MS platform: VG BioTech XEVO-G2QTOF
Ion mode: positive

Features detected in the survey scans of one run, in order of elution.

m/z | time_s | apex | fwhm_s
125.096 | 296 | 1.6e2 | 15
495.163 | 296 | 3.7e2 | 4
555.184 | 296 | 2.6e2 | 3
618.250 | 296 | 2.4e2 | 2
139.986 | 296 | 1.7e2 | 4
133.100 | 296 | 1.4e2 | 6
573.203 | 296 | 1.4e2 | 4
321.237 | 296 | 1.4e2 | 5
102.013 | 296 | 1.2e2 | 2
778.265 | 297 | 2.7e2 | 2
621.243 | 297 | 2.1e2 | 3
527.185 | 297 | 1.9e2 | 3
163.037 | 297 | 1.7e2 | 5
137.094 | 297 | 1.3e2 | 4
648.220 | 298 | 2.6e2 | 3
836.253 | 298 | 1.7e2 | 4
624.278 | 299 | 2.1e2 | 3
449.119 | 299 | 1.5e2 | 5
112.018 | 299 | 4.3e2 | 5
154.991 | 299 | 1.8e2 | 4
89.505 | 299 | 1.5e2 | 4
128.951 | 299 | 2.7e2 | 4
525.364 | 299 | 2.0e2 | 1
507.359 | 299 | 2.2e2 | 1
182.988 | 299 | 1.9e2 | 1
209.155 | 299 | 1.7e2 | 2
211.168 | 299 | 1.5e2 | 4
622.255 | 299 | 1.3e2 | 4
149.932 | 300 | 1.8e2 | 2
648.284 | 300 | 1.4e2 | 4
186.957 | 300 | 3.1e2 | 8
345.299 | 300 | 2.6e2 | 2
449.104 | 300 | 2.3e2 | 5
171.992 | 300 | 2.2e2 | 16
163.035 | 300 | 1.9e2 | 2
329.233 | 300 | 1.9e2 | 1
836.274 | 300 | 2.6e2 | 5
169.121 | 300 | 1.9e2 | 2
143.039 | 300 | 3.3e2 | 1
807.315 | 300 | 2.1e2 | 2
156.967 | 300 | 1.5e2 | 3
125.096 | 300 | 1.3e2 | 2
839.337 | 301 | 1.8e2 | 1
648.212 | 301 | 1.8e2 | 2
155.107 | 301 | 1.6e2 | 2
807.337 | 301 | 1.6e2 | 1
94.046 | 301 | 1.4e2 | 1
834.255 | 301 | 3.4e2 | 3
509.184 | 301 | 2.0e2 | 2
139.111 | 301 | 1.8e2 | 2
199.986 | 301 | 1.6e2 | 1
181.121 | 301 | 1.6e2 | 3
147.115 | 301 | 1.4e2 | 2
806.303 | 301 | 3.9e2 | 2
307.261 | 301 | 1.8e2 | 1
249.150 | 301 | 1.7e2 | 1
111.985 | 301 | 1.5e2 | 4
130.049 | 301 | 1.5e2 | 6
182.984 | 301 | 1.4e2 | 1
806.314 | 301 | 4.2e2 | 3
195.140 | 301 | 2.0e2 | 1
225.147 | 301 | 1.8e2 | 2
646.269 | 301 | 1.6e2 | 3
191.149 | 301 | 1.5e2 | 2
876.287 | 301 | 1.3e2 | 1
837.303 | 301 | 1.3e2 | 2
163.039 | 302 | 1.6e2 | 3
662.246 | 302 | 1.4e2 | 2
188.958 | 302 | 1.8e2 | 4
129.018 | 302 | 1.4e2 | 1
128.952 | 302 | 2.9e2 | 1
209.155 | 302 | 1.5e2 | 1
457.206 | 302 | 1.3e2 | 1
171.145 | 302 | 2.6e2 | 2
169.978 | 302 | 3.4e2 | 5
111.521 | 302 | 1.5e2 | 2
184.981 | 302 | 1.5e2 | 6
689.236 | 302 | 2.6e2 | 1
184.986 | 302 | 2.3e2 | 3
835.275 | 302 | 2.2e2 | 2
153.127 | 302 | 1.4e2 | 3
169.123 | 302 | 1.4e2 | 7
627.178 | 303 | 4.1e2 | 3
130.006 | 303 | 3.0e2 | 5
163.037 | 303 | 2.8e2 | 1
609.175 | 303 | 2.7e2 | 2
535.350 | 303 | 1.3e2 | 3
110.019 | 303 | 3.6e2 | 2
128.949 | 303 | 2.6e2 | 4
449.112 | 303 | 1.8e2 | 2
604.247 | 303 | 1.7e2 | 4
587.249 | 303 | 1.5e2 | 2
171.139 | 303 | 1.4e2 | 3
149.929 | 303 | 1.3e2 | 2
211.130 | 303 | 1.8e2 | 2
561.195 | 303 | 1.8e2 | 1
130.964 | 303 | 3.6e2 | 3
225.154 | 303 | 1.2e2 | 2
511.200 | 303 | 1.5e2 | 2
148.057 | 303 | 1.2e2 | 3
190.954 | 304 | 1.4e2 | 7
763.125 | 305 | 3.9e2 | 5
749.288 | 305 | 3.2e2 | 5
546.202 | 305 | 2.4e2 | 5
761.122 | 305 | 1.9e2 | 6
547.196 | 305 | 1.3e2 | 4
736.144 | 305 | 1.2e2 | 3
749.313 | 306 | 2.3e2 | 7
648.286 | 306 | 2.0e2 | 5
209.152 | 306 | 1.9e2 | 8
719.087 | 307 | 1.7e2 | 4
183.138 | 307 | 1.3e2 | 8
737.101 | 307 | 1.2e2 | 7
635.215 | 309 | 3.7e2 | 5
615.201 | 309 | 2.9e2 | 6
199.987 | 309 | 1.4e2 | 8
562.416 | 310 | 3.2e2 | 7
610.165 | 310 | 1.5e2 | 6
663.126 | 311 | 3.5e2 | 10
1023.539 | 311 | 2.2e2 | 7
821.316 | 311 | 1.9e2 | 4
202.952 | 311 | 1.3e2 | 10
763.133 | 311 | 1.2e2 | 8
649.182 | 311 | 3.8e2 | 7
527.186 | 311 | 3.0e2 | 6
1023.790 | 311 | 2.8e2 | 2
1017.339 | 311 | 1.4e2 | 3
642.189 | 312 | 4.2e2 | 4
589.149 | 312 | 3.9e2 | 8
439.280 | 312 | 2.9e2 | 6
647.267 | 312 | 2.9e2 | 4
157.996 | 312 | 2.4e2 | 7
537.205 | 312 | 1.7e2 | 5
663.117 | 313 | 4.0e2 | 5
147.931 | 313 | 1.6e2 | 7
190.960 | 313 | 1.2e2 | 8
135.115 | 314 | 1.5e2 | 4
1104.607 | 314 | 3.2e2 | 7
186.957 | 314 | 1.5e2 | 5
1104.347 | 315 | 3.8e2 | 3
1104.592 | 315 | 3.5e2 | 5
110.019 | 315 | 3.2e2 | 9
422.194 | 315 | 2.3e2 | 5
1072.089 | 316 | 2.1e2 | 4
169.084 | 316 | 2.0e2 | 7
642.177 | 316 | 1.9e2 | 5
163.036 | 316 | 1.4e2 | 9
149.930 | 317 | 1.3e2 | 7
183.137 | 318 | 1.6e2 | 5
611.152 | 319 | 3.6e2 | 8
466.194 | 319 | 2.9e2 | 8
209.154 | 319 | 1.9e2 | 9
595.174 | 319 | 1.9e2 | 8
181.121 | 319 | 1.3e2 | 11
1217.316 | 320 | 4.3e2 | 6
1119.349 | 320 | 3.9e2 | 5
227.165 | 320 | 1.9e2 | 4
453.256 | 321 | 3.3e2 | 6
583.239 | 321 | 2.3e2 | 7
221.153 | 321 | 1.8e2 | 5
453.272 | 321 | 1.7e2 | 8
1219.306 | 321 | 1.6e2 | 3
195.138 | 321 | 1.6e2 | 10
631.283 | 322 | 2.5e2 | 6
485.256 | 322 | 1.9e2 | 8
713.180 | 322 | 1.3e2 | 7
749.120 | 322 | 2.2e2 | 8
167.145 | 324 | 3.1e2 | 4
171.993 | 324 | 1.3e2 | 10
567.206 | 325 | 3.7e2 | 4
497.217 | 325 | 2.2e2 | 5
511.204 | 325 | 4.3e2 | 2
128.951 | 325 | 2.8e2 | 5
287.051 | 325 | 1.8e2 | 2
567.230 | 326 | 2.0e2 | 4
163.040 | 326 | 2.0e2 | 10
441.300 | 326 | 1.9e2 | 4
761.273 | 326 | 1.8e2 | 1
199.986 | 326 | 1.3e2 | 3
579.194 | 327 | 4.0e2 | 2
186.956 | 327 | 2.3e2 | 4
466.265 | 327 | 3.0e2 | 3
153.127 | 327 | 2.3e2 | 21
130.010 | 327 | 1.9e2 | 3
155.105 | 328 | 3.2e2 | 9
487.196 | 328 | 1.8e2 | 3
185.154 | 328 | 3.1e2 | 3
512.231 | 329 | 3.3e2 | 1
184.988 | 329 | 2.2e2 | 2
584.228 | 329 | 2.0e2 | 1
265.176 | 329 | 1.9e2 | 2
169.974 | 329 | 1.5e2 | 3
167.142 | 329 | 2.4e2 | 3
656.217 | 329 | 1.7e2 | 3
185.152 | 329 | 2.6e2 | 3
641.180 | 329 | 2.1e2 | 5
594.166 | 329 | 1.6e2 | 2
149.130 | 329 | 1.5e2 | 3
495.213 | 329 | 1.5e2 | 4
591.148 | 330 | 3.4e2 | 2
561.198 | 330 | 1.7e2 | 2
188.956 | 330 | 1.6e2 | 6
593.183 | 331 | 3.0e2 | 2
265.180 | 331 | 1.4e2 | 7
503.207 | 331 | 1.2e2 | 5
763.130 | 331 | 3.5e2 | 7
547.211 | 331 | 3.5e2 | 7
1251.326 | 331 | 2.5e2 | 4
211.171 | 331 | 1.6e2 | 4
1053.386 | 333 | 3.2e2 | 4
668.192 | 333 | 2.1e2 | 4
1154.332 | 333 | 1.2e2 | 4
586.233 | 334 | 2.5e2 | 5
1170.373 | 334 | 2.4e2 | 6
642.181 | 334 | 2.4e2 | 6
125.097 | 334 | 1.8e2 | 17
249.147 | 334 | 1.4e2 | 7
503.272 | 336 | 3.0e2 | 6
667.176 | 336 | 1.5e2 | 3
123.117 | 336 | 1.4e2 | 6
465.196 | 337 | 3.5e2 | 7
628.181 | 337 | 1.8e2 | 8
639.177 | 337 | 1.4e2 | 5
128.948 | 337 | 1.7e2 | 6
530.213 | 337 | 1.5e2 | 3
190.958 | 338 | 2.1e2 | 6
765.110 | 338 | 1.5e2 | 8
639.193 | 338 | 1.4e2 | 6
761.111 | 338 | 1.4e2 | 3
239.162 | 338 | 1.9e2 | 5
149.929 | 338 | 1.5e2 | 7
110.019 | 338 | 2.6e2 | 6
130.967 | 338 | 2.2e2 | 8
153.129 | 338 | 1.4e2 | 4
139.986 | 338 | 1.2e2 | 3
90.507 | 339 | 2.7e2 | 3
171.148 | 339 | 1.4e2 | 5
579.182 | 339 | 2.7e2 | 3
139.112 | 339 | 2.1e2 | 13
113.018 | 339 | 1.6e2 | 4
675.224 | 339 | 2.7e2 | 4
186.957 | 339 | 2.2e2 | 4
139.989 | 339 | 1.4e2 | 3
188.201 | 340 | 2.0e2 | 3
139.109 | 340 | 1.8e2 | 7
225.146 | 340 | 1.4e2 | 8
163.034 | 340 | 1.4e2 | 4
188.955 | 340 | 1.3e2 | 4
158.002 | 341 | 3.5e2 | 14
182.962 | 341 | 1.3e2 | 4
549.147 | 341 | 1.7e2 | 3
481.192 | 341 | 1.4e2 | 3
646.272 | 341 | 1.3e2 | 3
171.991 | 342 | 1.7e2 | 6
186.961 | 342 | 1.5e2 | 2
565.148 | 342 | 4.3e2 | 2
333.086 | 342 | 1.9e2 | 2
550.217 | 342 | 1.7e2 | 4
525.275 | 342 | 1.5e2 | 5
481.184 | 342 | 1.4e2 | 7
549.160 | 342 | 1.3e2 | 4
463.173 | 342 | 1.3e2 | 2
491.171 | 343 | 4.2e2 | 3
557.192 | 343 | 2.8e2 | 3
184.982 | 343 | 1.9e2 | 8
128.951 | 343 | 1.7e2 | 6
558.223 | 343 | 1.6e2 | 2
325.089 | 343 | 1.6e2 | 4
637.307 | 343 | 1.7e2 | 3
595.171 | 343 | 1.7e2 | 3
130.964 | 343 | 1.6e2 | 6
102.012 | 343 | 1.2e2 | 9
549.199 | 343 | 1.2e2 | 6
549.217 | 343 | 3.6e2 | 2
147.932 | 343 | 2.0e2 | 5
157.123 | 343 | 1.7e2 | 4
449.196 | 343 | 1.3e2 | 2
130.050 | 343 | 1.2e2 | 16
549.210 | 344 | 3.6e2 | 3
567.156 | 344 | 3.2e2 | 3
441.303 | 344 | 1.4e2 | 3
265.174 | 344 | 1.3e2 | 2
567.171 | 344 | 2.7e2 | 3
143.041 | 344 | 2.3e2 | 2
184.986 | 344 | 2.2e2 | 10
546.235 | 344 | 1.6e2 | 2
163.040 | 344 | 1.5e2 | 3
595.201 | 344 | 1.4e2 | 3
112.018 | 345 | 4.0e2 | 3
186.955 | 345 | 2.1e2 | 3
568.229 | 345 | 1.5e2 | 1
111.521 | 345 | 1.7e2 | 5
183.139 | 346 | 1.2e2 | 3
567.217 | 346 | 3.4e2 | 6
606.223 | 346 | 1.5e2 | 3
169.974 | 346 | 1.4e2 | 2
112.015 | 346 | 3.1e2 | 3
606.244 | 347 | 1.7e2 | 2
548.197 | 347 | 1.5e2 | 2
110.019 | 347 | 3.6e2 | 4
614.232 | 347 | 2.9e2 | 2
690.237 | 347 | 2.7e2 | 3
691.221 | 347 | 1.3e2 | 3
125.094 | 347 | 1.2e2 | 4
579.189 | 347 | 2.1e2 | 8
139.112 | 347 | 2.0e2 | 18
157.123 | 347 | 1.4e2 | 2
694.138 | 347 | 1.3e2 | 3
579.203 | 348 | 2.3e2 | 4
139.988 | 348 | 1.6e2 | 1
582.229 | 348 | 1.9e2 | 3
169.978 | 348 | 2.7e2 | 5
567.237 | 350 | 3.9e2 | 12
591.149 | 352 | 2.3e2 | 4
171.149 | 352 | 1.4e2 | 11
459.167 | 354 | 4.3e2 | 8
509.173 | 354 | 3.1e2 | 5
190.954 | 354 | 1.5e2 | 10
501.206 | 354 | 1.5e2 | 8
465.205 | 354 | 1.4e2 | 7
225.146 | 354 | 1.3e2 | 11
567.216 | 355 | 3.8e2 | 9
171.137 | 355 | 1.8e2 | 10
528.216 | 355 | 1.7e2 | 6
1234.353 | 355 | 1.5e2 | 7
527.196 | 355 | 1.5e2 | 15
720.147 | 355 | 1.4e2 | 8
188.959 | 355 | 1.4e2 | 11
793.091 | 356 | 1.7e2 | 8
128.950 | 358 | 2.6e2 | 12
223.166 | 358 | 1.6e2 | 6
203.182 | 358 | 1.2e2 | 7
564.195 | 358 | 3.6e2 | 5
130.963 | 358 | 1.2e2 | 13
662.268 | 359 | 3.0e2 | 3
602.307 | 359 | 1.6e2 | 3
713.177 | 359 | 1.3e2 | 6
275.202 | 360 | 2.0e2 | 3
188.955 | 360 | 1.5e2 | 4
199.989 | 360 | 1.2e2 | 8
143.037 | 361 | 1.7e2 | 3
111.520 | 361 | 1.3e2 | 7
130.005 | 361 | 2.3e2 | 3
147.078 | 361 | 1.2e2 | 4
398.350 | 362 | 2.0e2 | 3
102.014 | 362 | 1.5e2 | 8
171.140 | 362 | 1.2e2 | 8
169.086 | 363 | 2.4e2 | 3
526.212 | 363 | 2.2e2 | 2
169.975 | 363 | 2.0e2 | 5
570.236 | 363 | 1.8e2 | 3
133.101 | 364 | 3.2e2 | 3
153.126 | 364 | 2.6e2 | 8
186.959 | 364 | 2.4e2 | 5
155.070 | 364 | 2.0e2 | 3
111.523 | 364 | 1.8e2 | 3
147.118 | 364 | 1.3e2 | 4
573.255 | 365 | 2.5e2 | 3
147.930 | 365 | 1.6e2 | 6
223.165 | 365 | 1.5e2 | 5
622.193 | 367 | 3.7e2 | 3
113.016 | 367 | 1.4e2 | 7
195.991 | 367 | 1.3e2 | 5
223.987 | 367 | 1.8e2 | 3
130.010 | 367 | 2.3e2 | 9
91.502 | 367 | 1.2e2 | 7
128.954 | 367 | 1.4e2 | 9
497.238 | 367 | 1.2e2 | 2
110.023 | 368 | 2.3e2 | 3
483.200 | 368 | 1.5e2 | 2
184.986 | 368 | 3.2e2 | 2
509.183 | 368 | 2.5e2 | 1
130.051 | 368 | 1.6e2 | 3
625.184 | 368 | 1.5e2 | 2
610.174 | 368 | 2.0e2 | 7
213.149 | 368 | 1.5e2 | 4
389.185 | 368 | 1.4e2 | 2
182.986 | 368 | 1.3e2 | 8
186.985 | 368 | 1.2e2 | 1
110.019 | 368 | 2.6e2 | 3
112.518 | 368 | 1.6e2 | 2
90.503 | 368 | 3.4e2 | 2
169.978 | 368 | 2.0e2 | 2
169.081 | 368 | 1.5e2 | 1
539.207 | 368 | 1.5e2 | 3
169.122 | 369 | 2.1e2 | 2
622.194 | 369 | 1.9e2 | 2
90.506 | 369 | 1.7e2 | 2
497.216 | 369 | 2.9e2 | 4
610.163 | 369 | 1.6e2 | 1
128.951 | 370 | 2.5e2 | 2
163.043 | 370 | 1.6e2 | 1
191.163 | 370 | 1.4e2 | 3
297.242 | 370 | 1.3e2 | 2
143.039 | 370 | 1.8e2 | 3
199.989 | 370 | 1.3e2 | 2
396.323 | 370 | 1.6e2 | 2
560.294 | 370 | 1.3e2 | 3
624.213 | 370 | 1.3e2 | 1
209.154 | 371 | 1.3e2 | 10
